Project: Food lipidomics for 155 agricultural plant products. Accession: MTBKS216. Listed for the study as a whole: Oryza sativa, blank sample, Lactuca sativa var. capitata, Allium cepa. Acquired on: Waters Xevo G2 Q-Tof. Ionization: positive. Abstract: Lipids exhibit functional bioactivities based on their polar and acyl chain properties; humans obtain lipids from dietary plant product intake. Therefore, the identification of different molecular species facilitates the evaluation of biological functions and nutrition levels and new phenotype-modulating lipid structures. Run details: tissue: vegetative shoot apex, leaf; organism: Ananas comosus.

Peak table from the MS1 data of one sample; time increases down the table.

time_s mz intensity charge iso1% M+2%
116 528.3496 3.5e2 - - -
117 769.5047 1.6e3 2 79 -
117 344.3137 8.6e2 - - -
117 319.2821 6.9e2 - - -
117 1002.3028 6.1e2 - - -
117 459.1678 7.2e2 - - -
117 726.9693 5.7e2 - - -
118 966.5535 8.9e2 - - -
118 792.5132 4.7e2 - - -
118 466.4327 3.8e2 - - -
118 190.9610 6.8e2 - - -
118 726.9887 5.3e2 - - -
118 513.6751 5.0e2 - - -
118 393.2755 1.7e3 - - -
118 355.2837 5.8e2 - - -
118 1092.5921 5.7e2 - - -
119 966.5336 1.6e3 1 78 -
119 618.4226 6.8e2 - - -
119 497.3423 4.2e2 - - -
119 263.2410 3.8e2 - - -
119 748.5072 5.4e2 - - -
119 392.2732 4.3e2 - - -
119 682.4573 1.5e3 2 45 -
119 392.2641 8.0e2 - - -
119 600.4206 6.5e2 - - -
119 660.4494 1.1e3 - - -
119 335.2574 5.3e2 - - -
119 488.4098 4.5e2 - - -
120 660.4423 1.5e3 - - -
120 331.2855 1.1e3 - - -
120 370.2943 1.1e3 - - -
120 301.2171 5.1e2 - - -
120 515.3247 4.7e2 - - -
120 673.4429 4.2e2 - - -
120 261.2214 1.8e3 - - -
120 515.3141 6.5e2 - - -
120 243.2053 4.4e2 - - -
120 497.3283 4.1e2 - - -
120 672.9479 4.9e2 - - -
120 1332.0889 4.9e2 - - -
121 637.9301 2.0e3 - - -
121 999.2938 7.0e2 - - -
121 1331.0687 6.0e2 - - -
121 998.7987 1.2e3 - - -
121 651.4330 8.0e2 - - -
121 661.4353 7.0e2 - - -
121 149.0245 5.0e2 - - -
121 629.4010 4.2e2 - - -
121 998.3052 3.9e2 - - -
121 1331.7527 5.1e2 - - -
121 299.2615 4.3e2 - - -
121 190.9588 9.2e2 - - -
121 998.5565 8.3e2 2 141 -
121 281.2487 5.9e2 - - -
122 601.4174 1.1e3 - - -
122 628.9138 6.3e2 - - -
122 188.9614 6.1e2 - - -
122 673.9495 3.9e2 - - -
122 616.4245 8.8e2 - - -
122 600.4202 6.1e2 - - -
122 523.3625 5.4e2 - - -
122 602.4293 4.2e2 - - -
122 638.9364 4.8e2 - - -
123 583.4174 7.6e2 1 42 -
123 998.5691 5.3e2 - - -
123 999.0350 4.7e2 - - -
123 593.9055 8.7e2 2 45 -
123 943.9961 4.2e2 - - -
123 647.4628 3.6e2 - - -
123 651.4147 6.0e2 - - -
123 1331.0848 4.0e2 3 121 -
123 1258.0275 3.6e2 - - -
123 522.3437 1.3e3 - - -
123 259.2019 7.0e2 - - -
124 885.2382 5.8e2 2 61 -
124 496.3572 4.9e2 - - -
124 1179.6544 3.8e2 - - -
124 884.9930 8.1e2 - - -
124 617.4292 6.0e2 - - -
124 149.0266 4.7e2 - - -
124 943.5124 4.5e2 - - -
124 1180.2954 4.3e2 - - -
124 281.2546 3.7e2 - - -
124 650.9326 9.0e2 - - -
124 593.3977 1.6e3 - - -
124 600.4115 8.6e2 - - -
124 324.2928 4.8e2 - - -
124 616.9304 4.3e2 - - -
124 111.0948 4.2e2 - - -
124 572.3909 3.7e2 - - -
125 188.9573 7.2e2 - - -
125 650.4478 6.8e2 - - -
125 562.8762 6.4e2 - - -
125 646.4460 5.8e2 - - -
125 594.4114 5.4e2 - - -
125 149.0225 4.8e2 - - -
125 944.0122 6.2e2 - - -
125 478.4347 5.0e2 - - -
125 659.9526 4.2e2 - - -
125 885.2271 3.5e2 - - -
